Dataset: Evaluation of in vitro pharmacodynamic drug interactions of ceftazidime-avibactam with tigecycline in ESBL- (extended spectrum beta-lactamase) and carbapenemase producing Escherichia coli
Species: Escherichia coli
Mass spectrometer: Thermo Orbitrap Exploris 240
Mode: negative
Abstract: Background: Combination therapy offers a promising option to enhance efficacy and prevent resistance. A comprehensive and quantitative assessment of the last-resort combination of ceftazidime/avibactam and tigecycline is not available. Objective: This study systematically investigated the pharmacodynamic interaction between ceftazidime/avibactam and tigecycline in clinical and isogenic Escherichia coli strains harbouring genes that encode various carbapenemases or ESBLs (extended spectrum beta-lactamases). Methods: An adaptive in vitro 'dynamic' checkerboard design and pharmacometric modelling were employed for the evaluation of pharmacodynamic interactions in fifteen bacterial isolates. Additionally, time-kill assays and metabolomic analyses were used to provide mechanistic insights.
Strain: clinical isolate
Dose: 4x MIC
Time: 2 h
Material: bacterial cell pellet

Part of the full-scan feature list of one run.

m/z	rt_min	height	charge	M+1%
70.313	0.77	5.9e5	-	-
340.294	0.77	5.8e5	-	-
461.294	0.77	5.5e5	-	-
233.082	0.78	2.2e6	-	-
509.458	0.78	1.8e6	-	-
179.108	0.78	1.7e6	-	-
171.103	0.78	1.3e6	-	-
284.264	0.78	1.1e6	-	-
275.223	0.78	1.1e6	-	-
301.166	0.78	6.4e5	-	-
349.206	0.78	5.2e5	-	-
283.198	0.79	1.3e6	-	-
299.149	0.79	1.0e6	-	-
283.327	0.79	7.6e5	-	-
195.078	0.79	7.0e5	-	-
327.291	0.79	6.0e5	-	-
345.192	0.79	5.7e5	-	-
247.171	0.80	1.7e6	-	-
149.061	0.80	1.5e6	-	-
277.185	0.80	9.3e5	-	-
313.275	0.80	5.6e5	-	-
251.202	0.80	5.1e5	-	-
211.171	0.82	2.0e6	-	-
283.228	0.82	1.9e6	1	17
251.129	0.82	9.7e5	-	-
574.422	0.82	5.5e5	-	-
305.197	0.82	4.6e5	-	-
602.454	0.82	3.1e5	-	-
717.471	0.83	2.2e6	-	-
731.486	0.83	2.0e6	1	58
295.228	0.83	1.5e6	-	-
195.139	0.83	1.2e6	-	-
261.150	0.83	8.8e5	-	-
656.501	0.83	5.1e5	-	-
299.223	0.83	4.3e5	-	-
763.513	0.83	4.0e5	-	-
301.202	0.83	3.1e5	-	-
707.487	0.84	2.4e6	1	41
299.259	0.84	2.3e6	1	14
722.505	0.84	1.3e6	-	-
79.944	0.84	1.1e6	-	-
787.549	0.84	8.1e5	1	61
247.192	0.84	7.6e5	-	-
680.459	0.84	6.4e5	-	-
293.213	0.84	4.9e5	-	-
82.834	0.84	3.4e5	-	-
83.170	0.84	3.3e5	-	-
245.176	0.84	2.6e5	-	-
235.134	0.84	2.5e5	-	-
665.440	0.85	1.3e6	1	36
305.161	0.85	1.0e6	-	-
297.171	0.85	7.4e5	-	-
253.181	0.85	6.8e5	-	-
271.192	0.85	4.6e5	-	-
321.192	0.85	4.1e5	-	-
743.486	0.85	3.7e5	-	-
291.160	0.85	3.4e5	-	-
95.050	0.85	2.6e5	-	-
327.218	0.85	2.5e5	-	-
155.072	0.86	1.9e6	-	-
113.061	0.86	1.7e6	-	-
241.181	0.86	1.4e6	-	-
83.025	0.86	8.0e5	-	-
99.045	0.86	7.1e5	-	-
287.187	0.86	6.9e5	-	-
267.197	0.86	6.0e5	-	-
283.192	0.86	5.6e5	-	-
311.223	0.86	5.5e5	-	-
363.239	0.86	5.1e5	-	-
195.103	0.86	4.7e5	-	-
379.198	0.86	4.6e5	-	-
97.066	0.86	4.6e5	-	-
229.145	0.86	4.4e5	-	-
257.140	0.86	4.2e5	-	-
321.146	0.86	4.2e5	-	-
259.155	0.86	4.0e5	-	-
389.292	0.86	3.4e5	-	-
263.165	0.86	2.9e5	-	-
243.124	0.86	2.8e5	-	-
285.135	0.86	2.5e5	-	-
291.218	0.86	1.7e5	-	-
718.475	0.87	1.1e6	-	-
679.455	0.87	1.1e6	-	-
362.292	0.87	1.1e6	-	-
243.197	0.87	8.6e5	1	22
363.203	0.87	8.1e5	-	-
83.058	0.87	7.9e5	-	-
277.145	0.87	7.7e5	-	-
257.212	0.87	7.4e5	-	-
241.108	0.87	6.7e5	-	-
229.181	0.87	5.6e5	-	-
321.156	0.87	5.2e5	-	-
383.256	0.87	5.1e5	-	-
224.166	0.87	3.4e5	-	-
317.161	0.87	3.3e5	-	-
303.145	0.87	2.2e5	-	-
298.025	0.87	2.2e5	-	-
285.207	0.87	2.0e5	-	-
303.218	0.87	1.9e5	-	-
391.198	0.87	1.6e5	-	-
183.139	0.88	1.6e6	-	-
169.124	0.88	1.3e6	-	-
236.106	0.88	1.0e6	-	-
279.161	0.88	4.1e5	-	-
307.157	0.88	3.7e5	-	-
736.486	0.88	2.5e5	-	-
764.516	0.88	2.1e5	-	-
245.140	0.88	1.8e5	-	-
121.030	0.88	1.8e5	-	-
729.527	0.89	1.8e6	-	-
155.108	0.89	1.4e6	-	-
227.165	0.89	1.2e6	-	-
348.276	0.89	1.1e6	1	25
281.176	0.89	9.0e5	-	-
269.140	0.89	8.7e5	-	-
719.529	0.89	4.4e5	-	-
243.160	0.89	3.6e5	-	-
79.391	0.89	3.5e5	-	-
269.176	0.89	2.7e5	-	-
283.167	0.89	2.7e5	-	-
315.182	0.89	2.6e5	-	-
532.376	0.89	2.2e5	-	-
745.547	0.89	2.0e5	-	-
789.529	0.89	1.6e5	-	-
115.040	0.89	1.2e5	-	-
483.273	0.90	2.2e6	1	25
213.150	0.90	1.5e6	-	-
495.273	0.90	1.4e6	-	-
242.176	0.90	1.3e6	1	11
209.155	0.90	1.3e6	1	20
424.248	0.90	1.0e6	-	-
263.129	0.90	7.4e5	-	-
215.165	0.90	4.6e5	-	-
275.140	0.90	4.4e5	-	-
187.134	0.90	4.3e5	-	-
492.310	0.90	4.0e5	-	-
523.304	0.90	3.7e5	-	-
320.245	0.90	3.7e5	-	-
292.213	0.90	2.9e5	-	-
173.119	0.90	2.6e5	-	-
351.185	0.90	1.5e5	-	-
76.500	0.91	1.2e6	-	-
634.445	0.91	1.1e6	1	40
416.375	0.91	7.1e5	1	44
712.492	0.91	2.1e5	-	-
674.476	0.92	2.0e6	1	46
648.461	0.92	9.3e5	1	34
76.611	0.92	3.8e5	-	-
201.026	0.92	3.5e5	-	-
704.487	0.92	2.4e5	1	48
658.445	0.92	1.6e5	-	-
306.077	0.92	1.4e5	-	-
624.577	0.92	1.0e5	-	-
83.058	0.93	8.7e5	-	-
731.543	0.93	6.6e5	-	-
756.554	0.93	3.0e5	-	-
73.609	0.93	2.5e5	-	-
415.307	0.93	1.8e5	-	-
191.020	0.93	1.5e5	-	-
730.504	0.93	1.1e5	-	-
676.492	0.94	1.5e6	-	-
79.615	0.94	4.7e5	-	-
119.017	0.94	2.8e5	-	-
85.949	0.94	2.1e5	-	-
747.562	0.94	1.8e5	-	-
79.502	0.94	1.3e5	-	-
625.505	0.94	1.3e5	-	-
387.276	0.94	1.3e5	-	-
78.057	0.95	5.4e5	-	-
86.061	0.95	9.0e4	-	-
789.555	0.95	8.3e4	-	-
641.090	0.95	8.1e4	-	-
133.014	0.96	1.4e5	-	-
82.505	0.96	1.1e5	-	-
75.009	0.96	8.8e4	-	-
166.984	0.96	8.8e4	-	-
84.616	0.96	7.0e4	-	-
721.500	0.97	1.5e6	-	-
691.512	0.97	8.3e5	-	-
677.495	0.97	6.8e5	1	28
79.726	0.97	1.9e5	-	-
172.125	0.97	7.7e4	-	-
704.514	0.98	1.7e6	1	17
730.540	0.98	1.1e6	-	-
79.615	0.98	4.9e5	-	-
80.055	0.98	2.0e5	-	-
845.657	0.98	1.3e5	-	-
102.056	0.98	1.1e5	-	-
437.241	0.98	7.2e4	-	-
78.169	0.99	1.8e5	-	-
596.546	0.99	9.6e4	-	-
73.385	0.99	7.7e4	-	-
744.545	1.00	5.7e5	-	-
80.055	1.01	1.7e5	-	-
732.545	1.01	1.6e5	-	-
79.615	1.02	4.2e5	-	-
846.661	1.02	1.0e5	-	-
751.529	1.02	9.1e4	-	-
249.136	1.03	1.9e5	-	-
397.227	1.03	7.1e4	-	-
